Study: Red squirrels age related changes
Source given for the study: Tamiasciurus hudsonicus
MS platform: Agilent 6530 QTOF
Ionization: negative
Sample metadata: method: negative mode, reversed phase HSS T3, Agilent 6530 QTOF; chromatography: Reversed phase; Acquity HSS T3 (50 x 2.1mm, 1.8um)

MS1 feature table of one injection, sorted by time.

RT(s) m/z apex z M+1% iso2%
1425 949.512 2.2e3 1 57 -
1426 803.510 4.6e3 1 56 47
1426 782.535 3.1e3 1 44 22
1426 677.495 2.7e3 - - -
1426 685.524 1.7e3 1 49 -
1426 893.483 1.6e3 - - -
1426 701.500 4.0e3 1 41 31
1426 842.557 1.4e3 1 70 -
1427 790.540 3.1e3 1 49 -
1427 860.607 9.1e3 - - -
1427 974.604 6.1e3 1 55 25
1428 818.556 4.7e3 1 47 21
1428 964.575 1.6e3 1 71 -
1428 351.326 1.6e3 1 29 -
1428 766.544 3.6e3 1 48 22
1428 765.574 2.8e3 - - -
1428 704.440 1.5e3 - - -
1429 643.471 1.0e4 1 38 37
1429 653.500 9.6e3 1 42 13
1429 579.444 6.6e3 1 42 10
1429 621.437 3.4e3 1 52 -
1429 611.410 2.4e3 1 40 47
1429 619.290 1.1e4 1 35 11
1429 684.407 9.7e3 1 54 -
1429 748.521 3.7e3 1 43 -
1429 659.386 2.4e3 1 59 -
1429 714.554 2.2e3 1 59 16
1429 596.294 1.9e3 1 34 -
1429 102.950 1.6e3 - - -
1430 760.559 9.3e3 1 51 14
1430 750.529 9.2e3 1 45 41
1430 698.387 3.1e3 - - -
1430 871.582 5.6e3 - - -
1430 721.550 4.1e3 1 50 -
1430 939.567 1.6e3 - - -
1431 691.473 2.1e3 1 48 68
1431 753.533 1.7e3 1 43 40
1432 595.290 5.7e3 - - -
1432 869.527 4.2e3 - - -
1432 822.531 3.4e3 1 54 -
1432 791.516 3.3e3 - - -
1432 863.554 2.5e3 - - -
1432 937.514 1.8e3 - - -
1432 763.560 5.3e3 1 49 -
1432 439.379 3.6e3 1 34 -
1432 248.961 3.5e3 - - -
1432 859.506 2.1e3 - - -
1432 792.529 1.9e3 - - -
1432 793.514 1.7e3 - - -
1432 831.541 1.4e3 - - -
1432 931.498 1.4e3 1 57 -
1433 771.566 7.8e3 1 44 15
1433 363.327 2.3e3 - - -
1433 839.551 1.9e3 1 57 -
1434 446.377 8.6e3 1 34 -
1434 163.898 5.1e3 - - -
1434 119.908 3.8e3 1 15 -
1434 134.865 2.5e3 - - -
1434 165.895 1.7e3 - - -
1435 669.486 1.1e4 1 49 44
1435 679.516 8.4e3 1 42 12
1435 934.503 1.4e3 1 55 -
1435 144.923 1.0e4 - - -
1435 866.516 3.4e3 1 45 19
1435 327.185 2.6e3 - - -
1435 788.504 1.9e3 1 59 -
1436 164.925 1.7e3 - - -
1436 153.868 1.4e3 - - -
1436 173.959 3.7e3 - - -
1437 766.518 3.5e3 - - -
1437 834.504 1.4e3 1 47 -
1437 842.518 7.3e3 1 56 -
1437 544.451 6.7e3 1 41 39
1437 764.502 6.2e3 1 44 -
1437 554.479 4.5e3 - - -
1437 910.505 3.0e3 1 54 24
1437 555.459 2.9e3 - - -
1437 844.537 1.5e3 - - -
1437 978.492 1.4e3 1 65 -
1438 830.511 5.1e3 1 63 52
1438 812.551 5.0e3 1 51 -
1438 848.546 4.2e3 1 58 -
1438 132.938 1.5e3 - - -
1438 533.460 1.4e3 - - -
1438 174.956 4.7e3 - - -
1438 377.341 1.8e3 - - -
1439 136.893 3.0e3 - - -
1439 393.171 1.8e3 - - -
1439 102.946 1.7e3 - - -
1439 533.455 1.4e3 - - -
1439 759.567 4.7e3 1 58 23
1439 138.895 1.5e3 - - -
1439 352.917 1.4e3 1 33 -
1440 555.444 2.7e3 1 38 -
1440 481.330 2.4e3 1 41 50
1440 207.923 2.1e3 - - -
1441 559.473 6.9e3 1 39 -
1441 686.420 2.9e3 - - -
1441 479.283 2.3e3 - - -
1441 693.486 2.0e3 1 52 -
1441 892.532 4.6e3 1 56 19
1441 814.517 3.7e3 - - -
1441 231.931 2.7e3 - - -
1441 203.973 1.9e3 - - -
1441 960.516 1.7e3 1 65 29
1441 348.949 1.7e3 - - -
1441 827.553 1.5e3 - - -
1441 882.507 1.5e3 - - -
1441 255.233 1.5e3 - - -
1442 362.945 3.3e3 - - -
1442 687.426 1.6e3 - - -
1442 638.477 1.5e3 - - -
1443 868.533 6.8e3 1 45 -
1443 790.519 5.7e3 1 42 -
1443 173.925 5.0e3 - - -
1443 898.564 1.7e3 1 61 -
1443 873.514 1.5e3 - - -
1443 883.541 5.6e3 1 46 -
1443 491.360 4.9e3 - - -
1443 805.526 3.8e3 1 52 50
1443 858.522 2.8e3 - - -
1443 951.522 1.5e3 - - -
1444 703.516 4.2e3 1 59 -
1444 570.466 3.3e3 1 39 40
1444 877.527 2.0e3 1 63 -
1444 687.544 2.4e3 1 43 12
1444 729.533 1.7e3 1 51 18
1444 820.565 1.6e3 1 62 -
1446 770.576 2.1e3 1 53 -
1446 834.519 2.0e3 - - -
1447 661.397 3.6e3 1 48 44
1447 736.495 3.1e3 - - -
1447 817.555 3.1e3 - - -
1447 786.510 1.6e3 1 56 -
1447 827.556 1.4e3 - - -
1448 892.534 4.8e3 1 54 -
1448 874.558 3.0e3 1 57 -
1448 659.385 2.0e3 1 51 -
1448 814.523 4.2e3 - - -
1448 705.531 1.8e3 1 40 -
1448 746.573 1.5e3 - - -
1449 791.528 2.4e3 - - -
1449 712.493 1.7e3 1 39 29
1449 353.343 5.4e3 1 28 -
1449 812.544 5.3e3 1 53 -
1449 868.532 4.5e3 1 61 21
1449 600.521 2.5e3 1 47 -
1449 526.296 2.5e3 - - -
1449 792.526 2.0e3 1 50 -
1450 936.516 1.7e3 1 60 31
1450 482.275 1.7e3 - - -
1450 918.548 7.5e3 1 55 20
1450 840.532 5.6e3 - - -
1450 790.528 4.8e3 - - -
1450 986.535 1.9e3 1 52 22
1450 908.521 1.6e3 - - -
1451 788.975 9.1e3 1 18 -
1451 762.509 3.4e3 1 62 -
1451 362.946 2.8e3 - - -
1451 203.972 1.8e3 - - -
1451 491.360 7.3e3 1 37 16
1451 231.931 2.9e3 - - -
1451 598.506 2.6e3 1 40 -
1451 856.534 2.0e3 - - -
1451 778.523 1.9e3 1 60 70
1452 568.494 5.7e3 1 37 9
1452 558.462 3.0e3 - - -
1452 512.282 2.0e3 1 40 -
1452 339.327 4.8e3 1 22 -
1452 962.534 3.0e3 1 62 26
1452 407.314 1.6e3 - - -
1453 884.524 2.6e3 - - -
1453 738.510 7.3e3 1 48 -
1453 685.526 1.6e3 1 53 -
1453 956.517 1.5e3 1 64 -
1454 763.552 9.4e3 1 52 47
1454 831.542 2.3e3 1 57 -
1454 859.525 1.5e3 - - -
1454 391.355 1.4e3 - - -
1455 909.557 2.7e3 1 60 24
1456 348.949 1.6e3 1 33 -
1456 180.973 1.4e3 - - -
1456 144.923 6.3e3 - - -
1456 163.898 3.0e3 - - -
1456 119.908 2.1e3 - - -
1456 838.560 1.9e3 1 55 -
1456 134.890 1.7e3 - - -
1457 365.343 7.4e3 1 23 -
1457 173.957 4.2e3 - - -
1457 538.296 2.7e3 1 42 -
1457 494.273 1.4e3 - - -
1457 766.520 1.1e4 1 47 44
1457 912.519 3.9e3 1 50 20
1457 834.512 3.7e3 1 56 32
1457 906.514 1.4e3 1 64 -
1458 817.561 4.2e3 - - -
1458 739.548 3.9e3 1 53 46
1458 814.559 2.9e3 - - -
1459 681.532 2.1e3 1 60 -
1459 579.443 1.5e3 - - -
1460 611.525 1.4e3 1 48 -
1460 980.513 1.6e3 1 65 -
1461 876.573 1.4e3 - - -
1461 936.509 1.4e3 1 59 -
1461 830.503 2.9e3 1 55 20
1461 986.534 2.7e3 1 64 -
1461 908.520 2.5e3 1 53 -
1462 761.583 7.6e3 - - -
1462 698.912 1.6e3 - - -
1463 962.536 2.0e3 - - -
1463 884.525 1.6e3 - - -
1463 770.517 2.4e3 1 67 -
1463 912.504 1.7e3 1 61 -
1465 663.407 2.1e3 1 41 45
1465 773.547 1.4e3 - - -
1465 696.498 2.6e3 1 47 19
1465 659.383 2.5e3 1 41 -
1465 661.392 2.3e3 - - -
1465 708.500 2.2e3 1 47 18
1465 834.528 1.8e3 - - -
1465 637.541 1.5e3 1 49 -
1466 561.488 3.8e3 1 47 11
1466 557.458 8.2e3 - - -
1468 367.357 1.4e3 - - -
1468 744.539 1.7e3 1 45 -
1469 722.514 1.0e4 1 51 12
1469 772.592 4.2e3 - - -
1469 768.553 1.8e3 1 43 -
1470 876.579 3.2e3 1 55 -
1470 888.514 1.8e3 1 63 -
1471 860.523 1.7e3 - - -
1472 938.529 2.1e3 1 69 -
1472 842.548 9.2e3 1 54 46
1472 920.563 8.6e3 1 54 19
1472 173.957 3.9e3 - - -
1473 988.549 1.5e3 1 62 -
1473 231.932 2.3e3 - - -
1473 362.945 1.8e3 - - -
1473 119.908 1.6e3 - - -
1474 832.514 1.8e3 - - -
1474 203.972 1.7e3 - - -
1474 790.558 6.4e3 1 50 -
1474 147.927 1.5e3 - - -
1475 129.936 6.6e3 - - -
1477 834.558 3.6e3 1 45 -
1477 958.530 1.6e3 1 56 25
1477 163.898 1.4e3 - - -
1477 173.926 7.1e3 - - -
1477 964.550 2.5e3 1 59 22
1477 958.539 1.5e3 1 59 27
1477 558.302 1.5e3 1 43 -
1477 159.946 1.4e3 - - -
1479 887.548 1.8e3 - - -
1480 814.509 6.6e3 - - -
1480 653.304 4.1e3 1 40 -
1480 894.448 3.0e3 1 53 -
1480 473.399 3.0e3 1 37 -
1480 557.456 2.9e3 1 35 -
1480 914.523 2.2e3 1 66 -
1480 148.930 2.1e3 - - -
1481 798.606 8.4e3 1 56 -
1481 393.374 7.2e3 1 34 -
1481 663.412 5.6e3 1 46 51
1481 146.925 5.5e3 - - -
1481 598.498 5.2e3 1 39 41
1481 738.513 5.0e3 1 52 -
1481 661.400 4.7e3 1 48 -
1481 192.929 4.6e3 - - -
1481 461.361 3.8e3 1 30 -
1481 714.515 3.5e3 1 59 -
1481 562.297 3.2e3 1 35 -
1481 808.526 3.0e3 1 60 -
1481 543.295 2.8e3 - - -
1481 102.936 2.8e3 - - -
1481 541.305 2.7e3 - - -
1481 659.388 2.6e3 1 49 -
1481 422.230 2.5e3 - - -
1481 788.546 2.2e3 - - -
1481 403.161 1.7e3 - - -
1481 929.692 1.6e3 - - -
1481 781.558 1.5e3 - - -
1481 806.573 1.5e3 - - -
1481 728.529 8.1e3 1 46 21
1481 744.543 6.8e3 1 46 -
1481 277.145 5.4e3 1 20 -
1481 542.290 4.8e3 - - -
1481 255.233 3.7e3 1 21 -
1481 283.264 3.6e3 - - -
1481 657.476 3.3e3 - - -
1481 145.925 3.3e3 - - -
1481 794.560 2.5e3 1 58 55
1481 939.728 2.5e3 1 65 -
1481 889.709 2.4e3 - - -
1481 323.219 2.4e3 - - -
1481 566.285 2.3e3 1 39 33
1481 771.534 2.1e3 - - -
1481 769.551 2.1e3 - - -
1481 281.248 2.0e3 - - -
1481 583.473 2.0e3 - - -
1481 691.535 1.9e3 1 43 34
1481 621.307 1.9e3 - - -
1481 113.082 1.9e3 - - -
1481 194.924 1.8e3 - - -
1481 279.233 1.8e3 - - -
1481 495.319 1.7e3 1 35 -
1481 190.928 1.7e3 - - -
1481 113.989 1.6e3 - - -
1481 431.192 1.6e3 - - -
1481 639.419 1.6e3 - - -
1481 937.711 1.6e3 1 66 -
1481 221.947 1.6e3 - - -
1481 705.549 1.5e3 1 56 -
1481 757.551 1.5e3 - - -
1481 674.517 1.4e3 - - -
1481 783.553 1.4e3 - - -
1481 883.551 1.4e3 - - -
1481 293.179 1.4e3 - - -
1482 485.274 1.0e4 - - -
1482 119.036 6.5e3 - - -
1482 465.305 6.2e3 1 33 12
1482 486.278 5.7e3 1 47 -
1482 571.291 4.8e3 1 28 -
1482 843.575 4.2e3 - - -
1482 931.721 2.9e3 1 51 37
1482 760.533 2.5e3 1 55 109
1482 596.524 2.5e3 - - -
1482 789.557 2.4e3 - - -
1482 337.205 2.2e3 - - -
1482 804.550 2.1e3 - - -
1482 845.569 2.0e3 - - -
1482 758.544 2.0e3 - - -
1482 351.251 1.9e3 - - -
1482 393.168 1.8e3 - - -
1482 797.555 1.8e3 - - -
1482 710.514 1.7e3 1 51 -
1482 913.710 1.7e3 1 67 42
1482 391.289 1.6e3 - - -
1482 421.227 1.1e4 - - -
1482 870.449 9.9e3 1 47 59
1482 832.524 6.1e3 - - -
1482 878.584 5.5e3 1 67 -
1482 842.556 5.1e3 - - -
1482 559.473 3.9e3 1 43 -
1482 561.488 3.3e3 1 42 -
1482 920.575 2.2e3 - - -
1482 716.525 2.1e3 1 71 -
1482 531.272 1.9e3 - - -
1482 763.543 1.8e3 - - -
1482 411.243 1.7e3 - - -
1482 530.273 1.7e3 - - -
1482 756.547 1.6e3 - - -
1482 827.576 1.4e3 - - -
1483 518.290 4.4e3 1 33 -
1483 110.976 3.5e3 - - -
1483 860.421 3.2e3 - - -
1483 483.275 2.7e3 1 30 -
1483 132.868 2.6e3 - - -
1483 179.056 2.6e3 - - -
1483 862.415 2.0e3 - - -
1483 868.446 2.0e3 1 66 -
1483 303.232 1.6e3 - - -
1483 574.497 9.8e3 1 39 38
1483 752.527 9.7e3 1 55 -
1483 724.872 6.5e3 - - -
1483 754.538 4.3e3 1 44 -
1483 513.279 1.5e3 - - -
1484 840.573 9.9e3 1 53 -
1484 339.201 5.4e3 1 28 11
1484 134.892 5.1e3 1 14 47
1484 504.250 4.5e3 - - -
1484 132.941 3.0e3 - - -
1484 128.950 2.8e3 - - -
1484 98.939 2.8e3 - - -
1484 906.600 2.7e3 1 62 -
1484 769.539 2.6e3 - - -
1484 488.281 2.1e3 - - -
1484 506.246 1.8e3 - - -
1484 633.473 1.6e3 1 61 -
1484 690.508 1.5e3 - - -
1484 512.282 2.2e3 - - -
1484 506.249 1.9e3 - - -
1484 851.621 1.7e3 - - -
1484 552.269 1.5e3 - - -
1485 118.925 1.5e3 - - -
1485 628.552 1.4e3 - - -
1485 846.550 5.8e3 1 48 21
1486 914.535 2.0e3 - - -
1486 134.865 2.7e3 - - -
1487 766.516 4.1e3 1 40 -
1487 884.562 4.0e3 - - -
1487 806.552 2.9e3 1 50 47
1489 922.575 4.9e3 1 48 17
1489 844.560 3.2e3 1 50 -
1489 381.374 2.2e3 1 35 -
1489 990.562 1.6e3 1 51 -
1489 163.897 2.4e3 - - -
1489 870.560 2.1e3 - - -
1489 904.569 2.0e3 1 58 32
1490 836.580 1.0e4 1 52 20
1490 880.571 6.9e3 1 50 18
